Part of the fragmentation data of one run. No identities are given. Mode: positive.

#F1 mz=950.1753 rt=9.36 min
{101.0953, 74} {117.0910, 86} {244.1652, 100} {621.4225, 73} {679.4564, 91}
{737.5087, 97} {795.5425, 82} {853.5873, 77} {946.1330, 95} {946.6433, 86}

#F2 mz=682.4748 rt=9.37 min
{99.0806, 13} {108.0849, 13} {117.0911, 16} {157.1198, 10} {166.1276, 8}
{175.1357, 10} {186.1233, 8} {195.8059, 8} {679.4590, 14} {682.4652, 100}

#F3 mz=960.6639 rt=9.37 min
{117.0909, 1} {233.1743, 1} {291.2157, 1} {407.2990, 1} {503.3152, 1}
{505.3345, 1} {563.3674, 2} {958.1851, 4} {958.6863, 4} {960.6649, 100}

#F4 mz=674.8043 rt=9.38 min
{117.0900, 82} {137.1066, 36} {157.1232, 34} {166.1300, 35} {175.1347, 52}
{233.1774, 38} {672.1107, 71} {672.4436, 68} {672.7865, 100} {673.1178, 41}

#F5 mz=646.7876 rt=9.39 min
{108.0856, 75} {117.0912, 100} {137.1067, 57} {175.1305, 57} {186.1262, 60}
{215.1515, 86} {267.1787, 74} {273.1882, 57} {447.2899, 94} {505.3320, 55}

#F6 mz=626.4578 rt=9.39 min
{87.0431, 7} {108.0853, 12} {115.0760, 7} {117.0900, 18} {137.1052, 5}
{166.1270, 7} {175.1308, 17} {622.0298, 6} {623.0306, 100} {624.0318, 26}

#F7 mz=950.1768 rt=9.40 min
{117.0879, 55} {175.1321, 74} {215.1463, 56} {244.1672, 100} {273.1856, 52}
{447.2928, 47} {505.3355, 74} {563.3748, 52} {737.4991, 47} {853.5900, 60}

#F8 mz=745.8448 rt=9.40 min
{99.0785, 9} {117.0839, 12} {137.1077, 11} {175.1330, 9} {233.1707, 11}
{272.1760, 10} {741.8261, 11} {742.1558, 10} {744.2026, 9} {745.8385, 100}

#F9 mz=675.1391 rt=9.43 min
{115.0739, 53} {117.0907, 76} {137.1062, 69} {175.1328, 100} {233.1777, 53}
{247.8288, 64} {267.1752, 58} {672.1236, 80} {672.4418, 94} {672.7765, 50}

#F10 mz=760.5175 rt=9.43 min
{89.0589, 5} {115.0745, 6} {175.1343, 8} {233.1742, 6} {330.2200, 4}
{757.0327, 8} {757.5350, 7} {758.5314, 9} {758.8530, 8} {760.5168, 100}

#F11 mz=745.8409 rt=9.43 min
{115.0740, 6} {117.0903, 10} {157.1208, 11} {175.1319, 6} {697.1445, 9}
{742.1635, 5} {742.4997, 5} {743.5381, 7} {744.1849, 4} {745.8361, 100}

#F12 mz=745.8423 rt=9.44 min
{99.0833, 7} {108.0865, 6} {117.0894, 14} {175.1344, 11} {697.1344, 5}
{742.5171, 6} {743.5363, 6} {743.8452, 8} {744.1815, 6} {745.8345, 100}

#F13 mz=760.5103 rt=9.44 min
{117.0906, 5} {166.1286, 4} {175.1318, 5} {439.2717, 4} {482.3174, 4}
{757.0232, 6} {757.5659, 5} {758.5291, 4} {758.8576, 7} {760.5129, 100}

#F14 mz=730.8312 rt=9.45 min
{117.0903, 10} {166.1277, 12} {175.1320, 21} {233.1715, 22} {711.8191, 12}
{726.8199, 17} {727.1554, 48} {727.4874, 26} {727.5557, 10} {730.8232, 100}

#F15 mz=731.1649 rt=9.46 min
{108.0853, 6} {117.0939, 7} {233.1727, 6} {294.2122, 6} {389.2624, 6}
{460.3012, 8} {724.1411, 8} {727.1537, 7} {727.8196, 6} {731.1637, 100}

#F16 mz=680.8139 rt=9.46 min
{99.0810, 79} {108.0854, 61} {117.0906, 100} {137.1063, 62} {166.1308, 42}
{175.1344, 65} {215.1454, 75} {233.1767, 55} {621.4164, 56} {677.7841, 64}

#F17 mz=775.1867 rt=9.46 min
{81.0330, 5} {99.0792, 9} {117.0889, 9} {175.1334, 6} {215.1544, 5}
{233.1739, 8} {549.3550, 7} {773.5330, 9} {773.5995, 5} {775.1888, 100}

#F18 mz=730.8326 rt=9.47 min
{99.0819, 10} {117.0934, 13} {166.1267, 9} {175.1309, 11} {726.8300, 8}
{727.1605, 16} {727.4915, 11} {728.5041, 9} {729.1714, 13} {730.8243, 100}

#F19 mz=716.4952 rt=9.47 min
{99.0800, 31} {115.0771, 19} {175.1304, 19} {467.3085, 17} {563.3826, 17}
{712.4782, 29} {712.8251, 26} {713.1530, 35} {714.9692, 20} {716.4890, 100}

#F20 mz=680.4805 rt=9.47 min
{108.0860, 60} {115.0721, 60} {117.0912, 100} {175.1328, 94} {186.1225, 60}
{233.1739, 61} {273.1836, 61} {302.2056, 53} {505.3303, 56} {677.4620, 77}

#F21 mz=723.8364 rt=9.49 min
{117.0911, 68} {157.1218, 67} {175.1321, 70} {233.1710, 54} {267.1793, 61}
{505.3353, 57} {668.1215, 59} {720.8066, 54} {721.1524, 80} {721.4810, 100}

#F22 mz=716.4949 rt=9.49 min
{87.0432, 7} {117.0904, 13} {175.1299, 15} {233.1720, 13} {244.1694, 8}
{696.7985, 9} {712.4900, 7} {712.8323, 7} {714.8300, 7} {716.4883, 100}

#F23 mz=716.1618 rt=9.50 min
{108.0843, 8} {117.0853, 6} {215.1446, 8} {233.1783, 7} {302.2155, 5}
{712.1485, 9} {712.4836, 27} {713.1391, 7} {713.5056, 6} {716.1531, 100}

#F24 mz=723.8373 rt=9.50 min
{99.0798, 47} {101.0937, 38} {117.0899, 46} {175.1330, 53} {667.4634, 100}
{667.7838, 47} {668.1199, 38} {697.4769, 42} {721.1453, 50} {721.4622, 50}

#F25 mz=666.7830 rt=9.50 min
{108.0850, 29} {115.0745, 21} {117.0903, 35} {166.1265, 31} {175.1322, 24}
{215.1474, 20} {233.1730, 30} {663.1239, 28} {663.4553, 22} {666.7812, 100}

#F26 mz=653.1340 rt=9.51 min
{108.0859, 82} {115.0724, 42} {117.0903, 100} {137.1087, 44} {166.1280, 60}
{175.1312, 48} {186.1230, 45} {233.1766, 41} {302.7142, 46} {649.4532, 48}

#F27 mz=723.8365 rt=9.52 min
{101.0953, 30} {117.0899, 25} {175.1300, 46} {233.1748, 24} {447.2961, 33}
{667.4512, 100} {667.7928, 60} {668.1175, 32} {721.4736, 59} {721.8182, 36}

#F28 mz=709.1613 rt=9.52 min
{99.0797, 32} {117.0887, 30} {157.1075, 27} {215.1470, 39} {233.1757, 32}
{273.1872, 27} {706.1432, 46} {706.4760, 100} {706.8079, 43} {707.1333, 46}

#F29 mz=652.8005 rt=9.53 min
{87.0438, 28} {108.0858, 48} {115.0742, 42} {117.0904, 100} {157.1210, 28}
{166.1270, 47} {175.1317, 71} {215.1509, 32} {447.2907, 31} {649.1138, 42}

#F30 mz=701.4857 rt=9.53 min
{99.0794, 18} {108.0857, 29} {117.0889, 16} {137.1014, 18} {648.4399, 19}
{697.4800, 33} {697.8113, 100} {698.1450, 47} {698.4702, 19} {701.4798, 72}

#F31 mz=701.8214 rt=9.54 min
{108.0834, 15} {115.0713, 12} {117.0906, 24} {137.1056, 16} {175.1319, 31}
{233.1748, 23} {255.1515, 13} {698.1403, 23} {698.4817, 15} {701.8147, 100}

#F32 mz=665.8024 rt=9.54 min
{99.0791, 86} {101.0964, 71} {115.0736, 84} {117.0886, 100} {137.1073, 69}
{157.1224, 66} {186.1244, 65} {233.1767, 79} {505.3355, 84} {663.4495, 95}

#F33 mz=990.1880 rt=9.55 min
{173.0818, 2} {233.1721, 4} {518.7141, 2} {679.4571, 2} {737.4954, 2}
{987.2273, 2} {987.6933, 4} {988.2172, 3} {988.6759, 16} {990.1857, 100}

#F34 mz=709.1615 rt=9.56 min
{87.0443, 41} {99.0844, 35} {117.0900, 71} {175.1325, 67} {233.1742, 74}
{273.1850, 37} {706.1315, 57} {706.4672, 100} {706.8097, 58} {707.1420, 37}

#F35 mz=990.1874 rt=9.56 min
{117.0919, 2} {291.2099, 2} {563.3790, 2} {795.5534, 2} {987.1964, 2}
{987.7045, 5} {987.9780, 2} {988.2234, 4} {988.6801, 16} {990.1894, 100}

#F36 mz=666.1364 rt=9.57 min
{108.0875, 78} {117.0902, 100} {175.1347, 62} {267.1760, 65} {273.1837, 58}
{447.2863, 55} {496.3353, 55} {505.3328, 61} {563.3859, 66} {666.1334, 56}

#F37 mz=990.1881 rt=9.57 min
{284.2094, 2} {389.2682, 2} {563.3732, 3} {679.4482, 2} {854.6024, 2}
{987.2014, 3} {987.6986, 5} {988.2274, 2} {988.6740, 11} {990.1865, 100}

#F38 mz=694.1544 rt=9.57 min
{81.0313, 29} {117.0902, 71} {175.1359, 30} {273.1866, 29} {402.2568, 36}
{691.1364, 29} {691.4635, 77} {691.7947, 100} {692.1310, 78} {692.4667, 45}

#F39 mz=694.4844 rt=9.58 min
{115.0729, 46} {117.0907, 53} {175.1346, 54} {186.1226, 46} {190.9024, 63}
{233.1718, 51} {409.2610, 66} {691.4547, 76} {691.7906, 100} {692.1280, 68}

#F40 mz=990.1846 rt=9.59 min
{233.1753, 1} {667.7856, 2} {679.4658, 3} {737.5142, 2} {795.5439, 2}
{987.2041, 3} {987.7102, 3} {988.2056, 2} {988.6754, 11} {990.1869, 100}

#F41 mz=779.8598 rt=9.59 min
{117.0913, 7} {233.1752, 9} {409.2668, 6} {591.3701, 6} {731.1237, 8}
{775.8629, 29} {776.1891, 8} {776.4953, 7} {777.5328, 9} {779.8599, 100}

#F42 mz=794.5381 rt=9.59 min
{99.0782, 6} {117.0891, 9} {175.1319, 7} {215.1667, 8} {233.1729, 6}
{546.3883, 6} {735.8221, 6} {792.5458, 15} {792.8792, 6} {794.5339, 100}

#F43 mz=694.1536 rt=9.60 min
{99.0786, 48} {101.0944, 35} {115.0744, 34} {117.0900, 50} {175.1325, 54}
{247.8282, 41} {267.1748, 34} {691.4634, 39} {691.7902, 100} {692.1370, 63}

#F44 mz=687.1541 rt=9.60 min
{108.0849, 42} {117.0915, 53} {175.1296, 50} {233.1774, 26} {667.4504, 32}
{667.7821, 23} {683.1363, 55} {683.4695, 100} {683.7958, 51} {685.4572, 40}

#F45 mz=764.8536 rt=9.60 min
{117.0891, 8} {512.3406, 8} {563.3708, 8} {745.5217, 10} {760.8448, 39}
{761.1808, 45} {761.5127, 10} {761.8491, 9} {762.1725, 8} {764.8453, 100}

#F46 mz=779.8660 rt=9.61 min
{117.0907, 8} {291.2078, 6} {482.3059, 5} {730.8262, 5} {738.7556, 7}
{775.8651, 11} {776.1884, 9} {777.5166, 6} {777.8536, 5} {779.8599, 100}

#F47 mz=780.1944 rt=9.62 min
{81.0344, 7} {101.0950, 6} {115.0758, 7} {117.0906, 15} {233.1732, 9}
{716.1498, 7} {725.8106, 7} {731.1801, 7} {778.5256, 8} {780.1962, 100}

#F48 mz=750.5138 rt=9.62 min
{117.0909, 21} {186.1207, 12} {701.8124, 20} {730.8394, 16} {731.1546, 18}
{746.4973, 31} {746.8439, 26} {747.1761, 38} {748.5082, 13} {750.5129, 100}

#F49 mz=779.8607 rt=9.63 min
{133.0827, 5} {233.1652, 4} {291.2169, 4} {505.3404, 4} {701.8113, 6}
{776.1864, 5} {776.8582, 6} {777.8674, 5} {778.2119, 4} {779.8608, 100}

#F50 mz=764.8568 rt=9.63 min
{99.0792, 32} {115.0764, 32} {117.0893, 100} {157.1245, 34} {175.1302, 46}
{447.2965, 30} {760.8479, 91} {761.1863, 81} {761.5056, 49} {763.2025, 63}

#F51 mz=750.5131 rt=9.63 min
{166.1255, 7} {175.1328, 7} {371.2469, 9} {389.2445, 7} {731.1650, 9}
{746.1832, 13} {746.5060, 33} {746.8410, 31} {747.1683, 10} {750.5100, 100}

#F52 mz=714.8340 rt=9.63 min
{108.0865, 63} {117.0896, 38} {157.1188, 40} {166.1276, 33} {175.1340, 34}
{447.2930, 35} {711.1418, 62} {711.4796, 100} {711.8051, 31} {712.1431, 36}

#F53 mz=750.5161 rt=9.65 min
{108.0855, 9} {117.0906, 11} {157.1242, 11} {731.1642, 11} {746.5045, 14}
{746.8442, 18} {747.1713, 15} {747.5032, 15} {748.5197, 11} {750.5104, 100}

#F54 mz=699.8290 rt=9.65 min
{108.0858, 70} {117.0922, 100} {137.1068, 57} {215.1462, 44} {233.1744, 50}
{563.3743, 45} {696.8010, 49} {697.1553, 59} {697.4883, 63} {698.0016, 40}

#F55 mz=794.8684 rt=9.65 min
{117.0892, 11} {175.1315, 9} {233.1720, 10} {735.4838, 9} {791.5393, 7}
{792.5629, 11} {792.8823, 15} {793.0613, 8} {793.2213, 14} {794.8710, 100}

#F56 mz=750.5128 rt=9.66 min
{99.0805, 6} {101.0959, 6} {108.0839, 6} {115.0744, 11} {233.1721, 6}
{746.5035, 8} {746.8426, 9} {748.5171, 10} {748.8536, 9} {750.5090, 100}

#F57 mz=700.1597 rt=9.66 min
{117.0920, 59} {157.1210, 67} {175.1325, 56} {389.2465, 52} {447.2863, 51}
{696.8037, 81} {697.1369, 100} {697.4877, 98} {697.8141, 48} {700.1617, 51}

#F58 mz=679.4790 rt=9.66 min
{117.0909, 54} {175.1311, 68} {186.1238, 32} {247.1555, 40} {409.2624, 33}
{467.3078, 31} {676.7867, 52} {677.1186, 50} {677.4504, 100} {677.7789, 31}

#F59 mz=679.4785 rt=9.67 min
{117.0900, 79} {175.1298, 61} {186.1235, 54} {233.1728, 83} {247.8326, 71}
{447.2961, 61} {496.3226, 51} {676.7812, 100} {677.1154, 100} {677.4596, 72}

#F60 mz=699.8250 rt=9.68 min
{115.0748, 40} {117.0901, 63} {175.1316, 47} {447.2815, 40} {696.8046, 51}
{696.9640, 59} {697.1422, 100} {697.4839, 86} {697.7892, 39} {697.9929, 82}

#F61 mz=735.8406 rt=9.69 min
{117.0912, 9} {175.1320, 8} {569.3767, 10} {682.4705, 6} {731.5076, 8}
{731.8278, 15} {732.1628, 27} {732.5071, 8} {733.4902, 6} {735.8331, 100}

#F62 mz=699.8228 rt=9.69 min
{99.0800, 57} {175.1322, 100} {186.1226, 74} {215.1495, 71} {679.4618, 57}
{696.8124, 58} {697.1368, 72} {697.4878, 96} {697.5275, 60} {697.8065, 60}

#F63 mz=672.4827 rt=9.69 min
{99.0812, 27} {108.0836, 23} {117.0903, 22} {166.1259, 36} {175.1299, 25}
{215.1459, 26} {668.4592, 26} {668.7902, 100} {669.1222, 26} {670.9368, 25}

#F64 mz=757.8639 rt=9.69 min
{99.0791, 38} {505.3363, 13} {701.4781, 75} {701.8084, 100} {702.1520, 41}
{702.8132, 16} {737.4990, 12} {754.8316, 21} {755.1865, 17} {755.4980, 15}

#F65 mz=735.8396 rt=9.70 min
{117.0885, 6} {286.8570, 6} {317.8787, 6} {716.1638, 6} {716.4975, 7}
{731.8347, 14} {732.1617, 18} {732.9817, 7} {733.4960, 7} {735.8340, 100}

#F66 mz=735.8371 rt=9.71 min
{117.0930, 5} {137.1081, 4} {716.1537, 5} {716.4907, 4} {731.8345, 4}
{732.1727, 5} {732.5040, 9} {733.4885, 7} {734.1821, 8} {735.8365, 100}

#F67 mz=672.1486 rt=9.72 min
{87.0455, 12} {108.0859, 21} {115.0754, 16} {117.0917, 16} {215.1468, 22}
{233.1749, 15} {668.1371, 16} {668.4597, 100} {668.7911, 37} {669.1177, 20}

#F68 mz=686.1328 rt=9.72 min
{108.0830, 16} {115.0742, 12} {117.0901, 15} {137.1047, 21} {175.1334, 14}
{186.1234, 11} {233.1783, 16} {682.4544, 25} {682.7980, 31} {686.1314, 100}

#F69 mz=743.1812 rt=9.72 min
{117.0905, 41} {686.4714, 34} {686.7999, 100} {687.1456, 71} {687.4696, 81}
{687.7999, 36} {701.4803, 46} {740.8332, 65} {741.1685, 41} {741.5249, 49}

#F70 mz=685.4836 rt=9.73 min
{81.0324, 51} {108.0855, 70} {117.0904, 100} {157.1190, 52} {175.1304, 37}
{233.1751, 46} {389.2474, 44} {682.1281, 72} {682.4684, 90} {682.8022, 70}

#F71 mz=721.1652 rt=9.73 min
{667.4495, 15} {667.7847, 18} {668.1276, 18} {701.4798, 14} {701.8054, 18}
{717.1492, 20} {717.4909, 65} {718.1550, 14} {719.5038, 21} {721.1573, 100}

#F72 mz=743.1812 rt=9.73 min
{115.0734, 24} {157.1217, 27} {380.2561, 25} {389.2681, 27} {511.3382, 25}
{686.8036, 97} {687.1426, 100} {687.4650, 57} {740.5086, 36} {741.5090, 27}

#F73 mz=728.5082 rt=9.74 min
{157.1200, 26} {175.1342, 32} {267.1768, 27} {467.3061, 30} {686.4644, 28}
{723.4745, 31} {725.4865, 100} {725.8115, 58} {726.1483, 64} {726.4930, 34}

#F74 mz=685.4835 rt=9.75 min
{117.0904, 66} {157.1237, 56} {166.1262, 100} {175.1323, 54} {447.2916, 57}
{505.3352, 54} {682.1241, 94} {682.4609, 53} {682.7950, 68} {683.4786, 53}

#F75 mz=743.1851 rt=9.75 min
{99.0790, 21} {117.0905, 19} {446.2914, 19} {686.7975, 100} {687.1351, 95}
{687.4717, 76} {687.8086, 24} {740.1586, 29} {740.4935, 39} {741.1588, 29}

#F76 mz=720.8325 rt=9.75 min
{115.0737, 18} {117.0906, 17} {408.2611, 15} {667.4569, 19} {667.7758, 34}
{716.8181, 68} {717.1538, 100} {717.4951, 81} {719.1802, 16} {720.8260, 87}

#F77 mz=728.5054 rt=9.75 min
{117.0895, 33} {247.8318, 28} {267.1758, 36} {467.3074, 55} {487.3216, 33}
{709.4818, 28} {725.4948, 100} {725.8094, 51} {726.1556, 85} {726.4930, 54}

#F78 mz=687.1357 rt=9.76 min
{108.0858, 2} {117.0902, 2} {175.1327, 2} {195.1459, 1} {267.1798, 2}
{273.1841, 2} {505.3413, 2} {621.4132, 2} {685.4845, 3} {687.1358, 100}

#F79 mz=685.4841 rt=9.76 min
{99.0800, 61} {233.1705, 50} {389.2505, 46} {505.3393, 57} {563.3766, 53}
{621.4147, 51} {679.4573, 54} {682.1317, 79} {682.4550, 100} {682.7971, 42}

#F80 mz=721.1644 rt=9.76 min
{137.1068, 21} {186.1270, 13} {306.2042, 12} {701.4757, 18} {702.4752, 12}
{717.1542, 23} {717.4975, 19} {717.8445, 17} {719.4979, 19} {721.1572, 100}

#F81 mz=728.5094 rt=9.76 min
{99.0797, 53} {117.0892, 33} {233.1742, 48} {460.3098, 34} {489.8189, 38}
{662.4326, 40} {723.4792, 41} {725.4915, 100} {725.8308, 67} {726.1531, 68}

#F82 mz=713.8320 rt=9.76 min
{175.1337, 35} {325.2193, 31} {335.2329, 28} {380.2433, 29} {583.8812, 28}
{687.4836, 29} {710.8064, 54} {711.1432, 100} {711.4764, 93} {711.8089, 54}

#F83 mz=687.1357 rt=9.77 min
{99.0806, 2} {108.0869, 2} {115.0734, 2} {117.0907, 3} {137.1048, 1}
{175.1324, 3} {325.2190, 2} {685.4461, 1} {685.4816, 2} {687.1364, 100}

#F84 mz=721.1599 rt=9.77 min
{81.0308, 5} {117.0898, 5} {157.1210, 6} {667.4616, 5} {701.8174, 8}
{717.1573, 19} {717.4905, 10} {718.4890, 8} {719.5095, 8} {721.1548, 100}

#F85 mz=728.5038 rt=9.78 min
{81.0319, 51} {99.0824, 41} {115.0773, 39} {175.1307, 41} {257.8350, 40}
{438.2828, 45} {505.3310, 35} {725.4975, 70} {725.8121, 100} {726.1608, 83}

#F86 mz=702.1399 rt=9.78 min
{99.0793, 2} {117.0899, 7} {186.1242, 5} {380.2466, 2} {460.3015, 2}
{621.4214, 3} {679.4563, 4} {699.8300, 2} {700.1586, 3} {702.1470, 100}

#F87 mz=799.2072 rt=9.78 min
{99.0805, 13} {750.5137, 14} {794.8796, 18} {795.2076, 38} {795.5323, 15}
{796.5579, 20} {797.0495, 16} {797.2170, 14} {797.5534, 28} {799.2097, 100}

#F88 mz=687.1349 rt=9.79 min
{108.0850, 2} {117.0912, 1} {175.1344, 1} {186.1243, 2} {244.1643, 1}
{447.2993, 1} {679.4639, 1} {685.1562, 1} {685.4564, 3} {687.1361, 100}

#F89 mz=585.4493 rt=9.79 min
{174.1168, 4} {205.1475, 3} {249.1110, 3} {290.1359, 3} {291.9302, 4}
{313.1816, 4} {467.8174, 3} {582.6373, 4} {583.1414, 3} {585.4485, 100}

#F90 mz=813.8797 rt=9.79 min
{157.1209, 9} {235.0526, 7} {687.1370, 12} {754.5348, 7} {765.1793, 8}
{778.4254, 7} {809.8633, 7} {810.2012, 9} {812.2371, 13} {813.8831, 100}

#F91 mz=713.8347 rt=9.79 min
{175.1281, 34} {233.1798, 33} {687.1302, 33} {687.4694, 39} {709.9845, 37}
{710.2316, 46} {710.4872, 44} {710.8142, 65} {711.1476, 82} {711.4868, 100}

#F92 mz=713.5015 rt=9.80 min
{117.0901, 59} {247.8302, 70} {460.2995, 47} {687.1367, 100} {687.4826, 61}
{709.9929, 55} {710.8220, 83} {711.1364, 98} {711.4906, 89} {711.8138, 92}

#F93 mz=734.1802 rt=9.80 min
{115.0738, 47} {117.0887, 67} {244.1637, 26} {563.3751, 23} {687.1357, 25}
{730.4914, 76} {730.8264, 100} {731.1654, 87} {731.5065, 54} {734.1789, 45}

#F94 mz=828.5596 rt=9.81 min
{233.1776, 5} {264.1708, 5} {330.2357, 5} {447.2957, 5} {489.3105, 5}
{621.4150, 5} {826.3317, 7} {826.5546, 9} {826.9023, 8} {828.5591, 100}

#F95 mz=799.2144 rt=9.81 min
{117.0906, 10} {505.3319, 6} {750.5157, 8} {794.8748, 7} {795.2039, 6}
{795.5318, 8} {796.5277, 9} {797.0638, 7} {797.5460, 27} {799.2059, 100}

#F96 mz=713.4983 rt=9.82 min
{117.0916, 73} {175.1331, 53} {215.1412, 46} {233.1730, 38} {687.4700, 50}
{710.2430, 35} {710.8037, 100} {711.1423, 83} {711.4811, 88} {711.8092, 44}

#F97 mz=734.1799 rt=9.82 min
{99.0859, 26} {254.1826, 27} {447.2919, 28} {598.4008, 25} {730.4883, 62}
{730.8339, 100} {731.1637, 93} {731.5079, 59} {731.8316, 49} {734.1752, 44}

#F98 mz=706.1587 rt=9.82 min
{101.0958, 15} {687.1358, 45} {687.4727, 15} {701.8084, 17} {702.1398, 61}
{702.4805, 100} {702.8116, 61} {703.1523, 34} {703.4963, 18} {706.1497, 41}

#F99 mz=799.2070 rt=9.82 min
{157.1202, 7} {313.2046, 6} {750.5257, 6} {753.2750, 7} {795.2043, 13}
{795.5413, 7} {796.5401, 6} {796.8252, 6} {797.5345, 15} {799.2047, 100}

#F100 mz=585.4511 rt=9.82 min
{90.9887, 7} {190.9159, 7} {216.1548, 7} {232.9200, 6} {249.1060, 7}
{250.9747, 9} {310.1378, 6} {313.1156, 7} {488.3349, 6} {585.4504, 100}
